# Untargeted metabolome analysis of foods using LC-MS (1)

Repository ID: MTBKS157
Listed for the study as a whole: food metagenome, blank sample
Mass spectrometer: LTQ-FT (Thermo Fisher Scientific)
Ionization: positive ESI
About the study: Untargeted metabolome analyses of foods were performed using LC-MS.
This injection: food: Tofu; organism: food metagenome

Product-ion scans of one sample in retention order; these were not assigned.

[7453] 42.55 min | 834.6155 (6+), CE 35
low | 798.8598; 880.6463; 935.7974; 958.3843; 962.8655; 1935.9583; 1997.5797
mid | 1099.1705; 1976.6257; 1980.9557
high | 801.8904; 879.6063; 902.2224; 916.3574; 939.3264; 961.9673

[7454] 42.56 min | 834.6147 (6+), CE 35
mid | 801.8472; 876.1960; 880.6537; 1098.9536; 1099.6136; 1999.2496
high | 879.5742; 902.1253; 916.2476; 939.1855; 961.9111

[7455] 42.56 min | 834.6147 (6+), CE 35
low | 1970.2694
mid | 801.7316; 876.2060; 1099.1393; 1967.5787; 1977.0724; 1987.3738
high | 879.5606; 902.0919; 916.3483; 939.1367; 961.7829; 1975.7850

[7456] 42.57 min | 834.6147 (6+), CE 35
low | 799.0400; 958.3343; 1883.1844; 1912.8629; 1994.7454
mid | 801.7034; 876.2704; 1098.9683; 1099.5948; 1963.8229
high | 879.7504; 902.2495; 916.5062; 939.3436; 962.1108

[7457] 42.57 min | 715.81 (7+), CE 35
low | 780.1512; 902.0301
mid | 783.5560; 798.7960; 801.1083; 803.2552; 804.2044; 876.1994; 916.4271; 1964.8187; 1976.5670
high | 687.3908; 733.1648; 751.9698; 763.7950; 782.8118; 801.7956; 879.5554

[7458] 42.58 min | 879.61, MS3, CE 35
mid | 421.3839; 444.9323; 446.1055; 455.2549; 549.4243; 605.5189; 619.7186; 679.9423; 741.2176; 784.6178; 797.3400; 824.9963; 828.6044; 840.3778; 845.9868; 848.5579; 850.0788; 861.1752
high | 499.3913; 563.6774; 679.0664; 722.9619; 796.0249; 804.8120; 810.0804; 824.1465; 827.7011; 829.8860; 831.1343; 834.0904; 845.1340; 859.8394; 862.1489; 865.5249; 867.3181; 869.1344

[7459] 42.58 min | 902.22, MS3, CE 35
low | 655.1005; 767.5904; 784.0157; 828.8812; 831.1836; 849.8969; 851.9974; 853.3052; 860.8323; 873.0305; 878.3646; 883.7253; 884.7434; 887.4367
mid | 499.4708; 707.8801; 841.0543; 845.3299; 858.1129; 860.2197; 865.3576; 869.3541; 872.0276; 875.8289; 876.4505; 889.5070; 890.8181
high | 844.6367; 879.6310

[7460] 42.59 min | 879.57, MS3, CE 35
mid | 470.4686; 475.3558; 499.7878; 540.4816; 590.1669; 641.0144; 678.8022; 691.6647; 715.1741; 720.5270; 724.1201; 745.1990; 784.8903; 814.6329; 818.4282; 821.2514; 823.6992; 827.8555; 833.3176; 834.5329; 835.6705; 858.9282; 860.2462; 861.3584
high | 605.8107; 722.5555; 788.8811; 808.7833; 826.6319; 828.6228; 844.5035; 845.2253; 863.2850; 864.5173; 865.8194; 868.9736

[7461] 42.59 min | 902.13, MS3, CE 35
low | 356.1972; 523.2558; 524.8606; 646.8047; 683.4713; 690.6302; 713.4941; 722.7614; 781.3195; 796.4720; 800.6999; 819.1746; 820.6008; 855.3652; 865.3370
mid | 499.6827; 550.3766; 557.8951; 649.7032; 758.0856; 764.4283; 810.3614; 827.0778; 828.9637; 830.8055; 832.2208; 833.9494; 844.5987; 845.5500; 856.4059; 868.3490; 886.4744; 890.6223
high | 875.7989; 879.6375

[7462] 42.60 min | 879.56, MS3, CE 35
mid | 338.2445; 455.4597; 484.6379; 491.0612; 526.1981; 549.3642; 568.3840; 659.2879; 678.4661; 679.0768; 696.6538; 703.8522; 707.9861; 713.6432; 754.0504; 772.3876; 783.2214; 800.1772; 808.8019; 820.6641; 821.7095; 828.7368; 834.9742; 849.7084; 856.7766; 859.9268; 861.8642
high | 500.1423; 722.7347; 795.9990; 830.8461; 834.1616; 844.4997; 845.1918; 864.6362; 865.7572

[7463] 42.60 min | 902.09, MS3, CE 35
low | 367.5182; 469.4171; 689.2051; 740.9582; 792.1192; 893.5568
mid | 383.9459; 482.5490; 499.4483; 540.5832; 697.5616; 720.3561; 723.0839; 772.1071; 796.0296; 816.9400; 823.6384; 841.9023; 861.4589; 869.2460; 877.0515; 880.9702
high | 679.5002; 729.9457; 808.5316; 826.1082; 844.9680; 865.6353; 872.5475; 876.2415; 879.5165; 880.1195; 891.0123; 891.7182

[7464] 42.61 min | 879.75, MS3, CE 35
mid | 291.9800; 427.2097; 455.2769; 530.8768; 548.8020; 549.5866; 563.5975; 580.3353; 654.9611; 696.3738; 745.5748; 766.7283; 772.7123; 800.8946; 808.9315; 825.4142; 827.1421; 827.8164; 858.4638; 868.9269; 872.2405
high | 356.1600; 499.8129; 679.1899; 722.8640; 796.2125; 829.0377; 830.7379; 833.7830; 834.5457; 844.6595; 845.5728; 856.4296; 857.0984; 865.1395; 866.2950
